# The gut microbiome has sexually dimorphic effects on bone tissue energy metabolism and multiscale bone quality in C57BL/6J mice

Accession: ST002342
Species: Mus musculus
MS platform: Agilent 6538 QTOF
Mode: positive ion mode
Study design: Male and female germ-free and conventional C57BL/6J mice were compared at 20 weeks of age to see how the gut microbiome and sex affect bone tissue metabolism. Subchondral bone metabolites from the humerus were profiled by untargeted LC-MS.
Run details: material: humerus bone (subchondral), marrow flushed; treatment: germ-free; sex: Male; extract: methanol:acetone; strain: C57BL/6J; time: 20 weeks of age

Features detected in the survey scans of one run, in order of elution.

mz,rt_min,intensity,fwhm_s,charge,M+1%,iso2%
111.943,13.17,1.9e3,15,-,-,-
220.875,13.17,1.5e3,8,-,-,-
256.902,13.20,1.5e3,8,-,-,-
226.901,13.22,1.1e3,14,-,-,-
123.007,13.24,8.6e2,20,-,-,-
174.874,13.27,1.9e3,99,-,-,-
166.133,13.27,1.5e3,11,-,-,-
126.997,13.27,1.4e3,20,-,-,-
288.918,13.29,1.6e3,59,-,-,-
174.148,13.31,3.9e3,26,-,-,-
123.962,13.31,2.9e3,63,-,-,-
132.063,13.31,1.6e3,94,-,-,-
220.880,13.31,1.4e3,16,-,-,-
213.886,13.31,1.2e3,14,-,-,-
133.928,13.31,1.1e3,11,-,-,-
108.077,13.33,2.7e3,34,-,-,-
262.918,13.33,1.4e3,40,-,-,-
128.948,13.33,1.1e3,7,-,-,-
193.991,13.33,8.9e2,8,-,-,-
198.125,13.36,1.1e3,11,-,-,-
437.183,13.36,1.0e3,20,-,-,-
116.928,13.38,1.2e3,15,-,-,-
193.928,13.38,1.1e3,11,-,-,-
158.976,13.40,1.4e3,25,-,-,-
126.965,13.42,2.1e3,15,-,-,-
102.940,13.42,1.4e3,12,-,-,-
259.108,13.42,1.1e3,14,-,-,-
204.884,13.42,1.1e3,19,-,-,-
160.176,13.42,1.0e3,11,-,-,-
115.975,13.45,2.2e3,65,-,-,-
111.940,13.47,1.7e3,20,-,-,-
193.972,13.49,1.1e3,11,-,-,-
123.011,13.49,8.4e2,5,-,-,-
124.012,13.52,1.2e3,11,-,-,-
123.154,13.52,7.7e2,16,-,-,-
149.914,13.54,9.1e2,16,-,-,-
120.964,13.56,2.6e3,12,-,-,-
256.902,13.56,1.0e3,16,-,-,-
108.957,13.58,2.9e3,63,-,-,-
150.123,13.58,2.0e3,37,-,-,-
102.127,13.61,2.0e3,75,-,-,-
236.851,13.63,1.4e3,31,-,-,-
250.174,13.63,1.2e3,20,-,-,-
144.990,13.63,9.7e2,14,-,-,-
114.088,13.63,9.4e2,12,-,-,-
239.234,13.65,8.7e2,14,-,-,-
158.972,13.67,1.6e3,14,-,-,-
297.164,13.67,1.4e3,34,-,-,-
285.271,13.70,2.2e3,16,-,-,-
134.940,13.70,1.1e3,20,-,-,-
139.104,13.70,1.1e3,33,-,-,-
198.909,13.72,9.4e2,11,-,-,-
139.002,13.72,7.8e2,10,-,-,-
166.128,13.74,1.7e3,14,-,-,-
1521.954,13.74,9.3e2,44,-,-,-
120.968,13.77,2.6e3,18,-,-,-
143.991,13.77,2.3e3,7,-,-,-
123.966,13.77,1.7e3,8,-,-,-
231.900,13.77,1.6e3,12,-,-,-
193.991,13.77,1.2e3,14,-,-,-
114.914,13.79,2.0e3,64,-,-,-
100.932,13.79,1.5e3,14,-,-,-
204.884,13.79,1.2e3,19,-,-,-
110.974,13.79,1.2e3,16,-,-,-
111.940,13.81,1.6e3,7,-,-,-
132.063,13.81,1.5e3,19,-,-,-
110.067,13.81,1.3e3,44,-,-,-
437.190,13.81,1.1e3,56,-,-,-
130.155,13.83,1.5e3,26,-,-,-
137.106,13.86,3.0e3,129,-,-,-
213.886,13.86,1.2e3,11,-,-,-
301.134,13.88,2.1e3,129,-,-,-
102.127,13.88,1.5e3,14,-,-,-
162.123,13.88,1.2e3,26,-,-,-
114.951,13.90,1.7e3,40,-,-,-
161.977,13.90,1.2e3,16,-,-,-
179.904,13.90,1.0e3,14,-,-,-
158.946,13.90,9.5e2,16,-,-,-
161.981,13.92,1.6e3,15,-,-,-
123.007,13.92,1.0e3,38,-,-,-
282.902,13.92,9.8e2,16,-,-,-
120.964,13.95,2.7e3,57,-,-,-
111.943,13.95,1.6e3,14,-,-,-
115.979,13.95,1.4e3,11,-,-,-
198.909,13.95,1.1e3,8,-,-,-
100.953,13.97,5.5e3,56,-,-,-
123.054,13.97,1.4e3,18,-,-,-
262.918,13.97,1.4e3,50,-,-,-
124.012,13.97,1.3e3,27,-,-,-
194.879,13.97,9.9e2,10,-,-,-
285.271,13.99,1.9e3,27,-,-,-
215.119,13.99,1.4e3,16,-,-,-
236.851,13.99,1.1e3,12,-,-,-
267.113,13.99,1.0e3,12,-,-,-
200.852,14.01,1.3e3,12,-,-,-
132.099,14.04,1.1e3,23,-,-,-
156.135,14.04,1.1e3,15,-,-,-
123.962,14.06,2.3e3,19,-,-,-
148.110,14.08,1.2e3,11,-,-,-
175.915,14.11,1.3e3,31,-,-,-
161.977,14.13,1.2e3,7,-,-,-
141.957,14.15,1.9e3,10,-,-,-
245.095,14.15,1.5e3,16,-,-,-
123.135,14.15,1.3e3,119,-,-,-
148.906,14.17,2.1e3,161,-,-,-
140.915,14.17,1.8e3,22,-,-,-
126.961,14.17,1.5e3,31,-,-,-
296.888,14.17,9.2e2,22,-,-,-
100.074,14.17,8.2e2,5,-,-,-
150.123,14.20,2.3e3,82,-,-,-
267.119,14.20,1.2e3,18,-,-,-
204.889,14.20,1.1e3,19,-,-,-
381.291,14.22,1.6e3,35,-,-,-
114.088,14.22,1.2e3,12,-,-,-
109.987,14.22,9.1e2,26,-,-,-
132.063,14.24,1.5e3,14,-,-,-
115.975,14.24,1.1e3,10,-,-,-
126.062,14.26,1.2e3,15,-,-,-
217.097,14.29,3.8e3,8,-,-,-
158.976,14.29,1.6e3,15,-,-,-
220.880,14.29,1.5e3,12,-,-,-
100.928,14.29,1.4e3,34,-,-,-
265.881,14.29,1.1e3,18,-,-,-
111.940,14.31,1.5e3,10,-,-,-
175.915,14.31,1.1e3,10,-,-,-
239.234,14.31,1.1e3,11,-,-,-
324.886,14.31,9.1e2,20,-,-,-
126.997,14.31,8.8e2,7,-,-,-
174.143,14.33,3.5e3,222,-,-,-
230.900,14.33,1.1e3,8,-,-,-
161.977,14.36,1.8e3,8,-,-,-
120.078,14.36,1.3e3,16,-,-,-
120.968,14.38,2.6e3,15,-,-,-
152.901,14.38,1.4e3,38,-,-,-
158.959,14.38,1.2e3,29,-,-,-
240.953,14.40,1.5e3,37,-,-,-
110.974,14.40,1.3e3,12,-,-,-
116.106,14.40,8.9e2,10,-,-,-
256.261,14.40,8.4e2,15,-,-,-
114.955,14.42,2.3e3,34,-,-,-
148.110,14.42,1.4e3,12,-,-,-
215.124,14.42,1.4e3,11,-,-,-
282.897,14.42,1.1e3,15,-,-,-
217.103,14.45,3.6e3,5,-,-,-
106.062,14.45,1.3e3,33,-,-,-
102.127,14.47,1.4e3,35,-,-,-
239.234,14.47,1.1e3,20,-,-,-
250.174,14.47,9.0e2,12,-,-,-
158.972,14.51,1.7e3,18,-,-,-
198.909,14.56,1.7e3,18,-,-,-
218.915,14.56,1.1e3,14,-,-,-
297.164,14.56,9.9e2,22,-,-,-
193.991,14.56,9.3e2,27,-,-,-
243.936,14.58,1.7e3,48,-,-,-
126.965,14.58,1.2e3,12,-,-,-
200.901,14.58,1.1e3,12,-,-,-
161.977,14.61,1.3e3,10,-,-,-
305.239,14.61,1.0e3,42,-,-,-
132.899,14.61,8.2e2,11,-,-,-
295.188,14.63,1.2e3,76,-,-,-
285.276,14.65,2.6e3,199,-,-,-
193.159,14.65,1.2e3,25,-,-,-
100.939,14.65,1.2e3,12,-,-,-
324.886,14.65,1.1e3,19,-,-,-
291.187,14.65,1.0e3,16,-,-,-
220.880,14.67,1.8e3,25,-,-,-
114.951,14.67,1.4e3,11,-,-,-
245.095,14.70,1.7e3,42,-,-,-
105.940,14.70,1.5e3,29,-,-,-
166.128,14.70,1.5e3,35,-,-,-
215.119,14.72,1.6e3,30,-,-,-
197.910,14.72,9.0e2,12,-,-,-
217.103,14.74,3.5e3,12,-,-,-
123.054,14.74,2.0e3,45,-,-,-
115.975,14.74,1.5e3,94,-,-,-
136.996,14.76,2.2e3,42,-,-,-
114.088,14.79,1.5e3,30,-,-,-
226.901,14.81,2.0e3,56,-,-,-
180.899,14.81,1.0e3,10,-,-,-
100.932,14.83,1.5e3,12,-,-,-
148.110,14.83,1.3e3,10,-,-,-
217.097,14.85,3.4e3,7,-,-,-
120.968,14.85,2.3e3,7,-,-,-
116.928,14.85,1.6e3,106,-,-,-
134.093,14.85,1.2e3,25,-,-,-
102.940,14.85,1.2e3,7,-,-,-
142.970,14.88,2.2e3,14,-,-,-
100.928,14.88,1.8e3,10,-,-,-
162.123,14.88,1.5e3,15,-,-,-
1521.950,14.88,9.8e2,45,-,-,-
123.007,14.88,8.1e2,15,-,-,-
130.982,14.90,8.8e2,7,-,-,-
123.962,14.92,2.9e3,27,-,-,-
158.972,14.92,1.4e3,27,-,-,-
174.874,14.92,1.3e3,8,-,-,-
381.291,14.92,1.2e3,60,-,-,-
262.918,14.92,1.1e3,12,-,-,-
158.959,14.95,1.3e3,31,-,-,-
324.886,14.95,1.2e3,10,-,-,-
160.176,14.95,1.0e3,12,-,-,-
126.957,14.97,1.8e3,22,-,-,-
125.960,14.97,9.1e2,15,-,-,-
100.953,14.99,5.1e3,68,-,-,-
193.923,14.99,1.0e3,7,-,-,-
108.957,15.04,3.7e3,31,-,-,-
141.953,15.04,2.2e3,78,-,-,-
100.932,15.04,2.1e3,10,-,-,-
114.955,15.04,1.7e3,23,-,-,-
245.133,15.04,8.0e2,7,-,-,-
218.915,15.06,1.3e3,31,-,-,-
250.174,15.08,1.3e3,16,-,-,-
111.940,15.08,1.2e3,8,-,-,-
109.987,15.08,8.8e2,33,-,-,-
320.893,15.08,8.1e2,15,-,-,-
110.941,15.13,2.0e3,31,-,-,-
102.944,15.13,1.9e3,15,-,-,-
121.086,15.13,1.0e3,12,-,-,-
437.183,15.15,9.0e2,14,-,-,-
116.992,15.15,7.1e2,10,-,-,-
285.271,15.17,2.2e3,31,-,-,-
148.110,15.17,1.8e3,16,-,-,-
162.916,15.17,1.4e3,76,-,-,-
193.972,15.17,1.3e3,18,-,-,-
277.210,15.17,1.2e3,19,-,-,-
114.088,15.17,1.2e3,35,-,-,-
138.097,15.20,6.3e3,10,-,-,-
305.154,15.20,1.9e3,53,-,-,-
305.148,15.22,2.0e3,15,-,-,-
220.880,15.22,1.1e3,22,-,-,-
204.884,15.22,1.1e3,11,-,-,-
179.904,15.22,9.5e2,18,-,-,-
134.891,15.24,1.6e3,8,-,-,-
217.103,15.26,4.5e3,30,-,-,-
105.940,15.26,1.3e3,37,-,-,-
297.164,15.26,1.1e3,27,-,-,-
215.083,15.26,1.1e3,8,-,-,-
1521.954,15.26,1.0e3,37,-,-,-
164.925,15.29,2.5e3,123,-,-,-
102.951,15.29,1.9e3,104,-,-,-
123.054,15.31,1.5e3,65,-,-,-
269.129,15.31,9.8e2,15,-,-,-
123.154,15.31,6.9e2,15,-,-,-
301.134,15.33,1.9e3,29,-,-,-
245.095,15.33,1.4e3,30,-,-,-
110.067,15.33,1.1e3,49,-,-,-
295.188,15.35,1.4e3,22,-,-,-
139.002,15.35,1.2e3,20,-,-,-
130.155,15.38,1.4e3,90,-,-,-
193.923,15.38,1.4e3,31,-,-,-
243.936,15.38,1.4e3,27,-,-,-
134.940,15.38,1.3e3,71,-,-,-
124.152,15.38,1.2e3,8,-,-,-
212.140,15.40,1.3e3,31,-,-,-
116.992,15.40,1.0e3,12,-,-,-
102.127,15.42,1.3e3,40,-,-,-
166.133,15.42,1.1e3,18,-,-,-
193.159,15.47,1.4e3,26,-,-,-
296.888,15.47,1.1e3,48,-,-,-
193.972,15.47,8.3e2,15,-,-,-
126.997,15.49,1.7e3,84,-,-,-
133.924,15.49,1.5e3,52,-,-,-
130.982,15.49,1.2e3,18,-,-,-
123.007,15.49,9.3e2,45,-,-,-
136.996,15.51,2.6e3,50,-,-,-
111.943,15.51,1.9e3,18,-,-,-
128.948,15.51,1.5e3,11,-,-,-
126.961,15.51,1.1e3,5,-,-,-
116.102,15.51,1.1e3,16,-,-,-
239.234,15.51,1.1e3,14,-,-,-
120.964,15.54,2.3e3,15,-,-,-
215.119,15.54,1.7e3,25,-,-,-
240.953,15.54,1.5e3,10,-,-,-
256.902,15.54,1.2e3,49,-,-,-
198.909,15.56,1.5e3,74,-,-,-
323.221,15.56,9.6e2,8,-,-,-
149.042,15.56,9.3e2,12,-,-,-
318.871,15.56,6.5e2,11,-,-,-
217.103,15.58,3.6e3,11,-,-,-
297.164,15.58,1.5e3,38,-,-,-
285.271,15.60,2.1e3,14,-,-,-
141.957,15.60,1.9e3,8,-,-,-
114.955,15.60,1.6e3,31,-,-,-
124.152,15.60,1.1e3,27,-,-,-
100.928,15.63,1.8e3,49,-,-,-
126.062,15.63,1.1e3,23,-,-,-
158.976,15.65,1.4e3,26,-,-,-
110.945,15.67,1.3e3,11,-,-,-
138.101,15.69,6.0e3,23,-,-,-
305.148,15.69,1.6e3,38,-,-,-
324.886,15.69,1.3e3,11,-,-,-
108.957,15.72,2.7e3,38,-,-,-
102.127,15.72,1.7e3,38,-,-,-
243.936,15.72,1.4e3,10,-,-,-
270.912,15.72,1.2e3,45,-,-,-
134.093,15.74,1.6e3,53,-,-,-
1243.958,15.74,1.6e3,147,-,-,-
193.991,15.74,1.4e3,67,-,-,-
108.080,15.76,2.1e3,11,-,-,-
168.951,15.76,1.7e3,14,-,-,-
250.174,15.76,1.1e3,10,-,-,-
215.083,15.76,1.0e3,8,-,-,-
109.987,15.79,9.9e2,11,-,-,-
120.968,15.81,2.4e3,12,-,-,-
1559.922,15.81,1.2e3,10,-,-,-
102.937,15.81,8.6e2,7,-,-,-
205.905,15.83,1.7e3,117,-,-,-
134.891,15.83,1.5e3,23,-,-,-
240.953,15.83,1.3e3,8,-,-,-
285.276,15.85,2.3e3,35,-,-,-
110.941,15.85,1.1e3,15,-,-,-
289.119,15.85,9.0e2,10,-,-,-
132.899,15.85,7.6e2,7,-,-,-
425.210,15.88,1.3e3,11,-,-,-
110.974,15.88,1.1e3,11,-,-,-
148.093,15.88,8.8e2,12,-,-,-
174.874,15.90,1.7e3,61,-,-,-
150.123,15.90,1.6e3,19,-,-,-
148.110,15.90,1.3e3,44,-,-,-
152.901,15.90,1.2e3,25,-,-,-
1559.906,15.90,1.2e3,60,-,-,-
110.945,15.92,1.9e3,11,-,-,-
143.995,15.97,3.1e3,33,-,-,-
108.961,15.97,2.2e3,7,-,-,-
116.992,15.97,1.5e3,15,-,-,-
220.880,15.97,1.1e3,11,-,-,-
108.077,15.99,2.1e3,29,-,-,-
111.943,15.99,1.5e3,10,-,-,-
100.074,15.99,1.2e3,14,-,-,-
204.884,15.99,9.9e2,14,-,-,-
160.176,16.01,1.4e3,25,-,-,-
130.982,16.01,1.1e3,15,-,-,-
245.095,16.04,1.5e3,75,-,-,-
295.188,16.04,1.4e3,29,-,-,-
215.119,16.08,1.6e3,83,-,-,-
381.291,16.15,1.8e3,121,-,-,-
110.067,16.15,1.1e3,15,-,-,-
176.926,16.15,9.1e2,12,-,-,-
138.097,16.17,5.0e3,15,-,-,-
158.959,16.17,1.4e3,60,-,-,-
126.062,16.17,1.0e3,11,-,-,-
164.992,16.17,9.2e2,15,-,-,-
110.974,16.19,1.1e3,10,-,-,-
120.078,16.19,9.7e2,5,-,-,-
108.957,16.22,3.2e3,18,-,-,-
100.939,16.22,1.4e3,15,-,-,-
134.093,16.22,1.1e3,10,-,-,-
111.943,16.22,1.1e3,7,-,-,-
110.945,16.24,2.2e3,12,-,-,-
149.042,16.24,1.1e3,14,-,-,-
200.901,16.24,1.1e3,16,-,-,-
267.119,16.24,1.1e3,14,-,-,-
243.936,16.26,1.3e3,14,-,-,-
217.103,16.29,3.9e3,65,-,-,-
133.924,16.29,2.0e3,33,-,-,-
212.140,16.29,1.4e3,19,-,-,-
215.083,16.29,1.2e3,10,-,-,-
123.135,16.29,1.1e3,102,-,-,-
114.914,16.31,1.6e3,50,-,-,-
152.901,16.31,1.4e3,18,-,-,-
250.174,16.33,1.3e3,23,-,-,-
120.952,16.33,1.2e3,14,-,-,-
158.976,16.35,2.0e3,18,-,-,-
140.915,16.35,9.9e2,10,-,-,-
138.101,16.38,5.1e3,76,-,-,-
141.957,16.38,3.1e3,31,-,-,-
137.106,16.38,2.1e3,20,-,-,-
116.992,16.38,1.6e3,18,-,-,-
100.074,16.38,1.3e3,20,-,-,-
114.955,16.40,1.6e3,14,-,-,-
110.056,16.40,9.8e2,12,-,-,-
297.164,16.42,1.7e3,97,-,-,-
270.912,16.42,1.5e3,19,-,-,-
105.940,16.42,1.4e3,42,-,-,-
328.860,16.42,8.0e2,11,-,-,-
110.941,16.44,1.9e3,35,-,-,-
288.918,16.44,1.7e3,110,-,-,-
123.966,16.47,2.3e3,12,-,-,-
152.115,16.47,1.2e3,14,-,-,-
102.127,16.49,1.2e3,12,-,-,-
258.247,16.51,9.7e2,15,-,-,-
262.918,16.56,1.1e3,11,-,-,-
267.113,16.56,1.1e3,18,-,-,-
124.152,16.56,9.6e2,18,-,-,-
285.276,16.58,2.7e3,34,-,-,-
134.940,16.58,1.7e3,15,-,-,-
105.068,16.58,1.4e3,16,-,-,-
1521.954,16.58,1.0e3,10,-,-,-
160.176,16.60,1.6e3,11,-,-,-
248.893,16.60,1.5e3,40,-,-,-
109.099,16.60,1.1e3,12,-,-,-
123.007,16.60,9.9e2,25,-,-,-
193.991,16.60,9.8e2,5,-,-,-
172.089,16.60,8.0e2,14,-,-,-
150.123,16.63,1.6e3,38,-,-,-
126.965,16.63,1.5e3,14,-,-,-
425.210,16.63,8.1e2,12,-,-,-
141.953,16.65,2.8e3,18,-,-,-
158.972,16.65,1.8e3,15,-,-,-
296.888,16.67,1.7e3,27,-,-,-
240.958,16.67,1.5e3,16,-,-,-
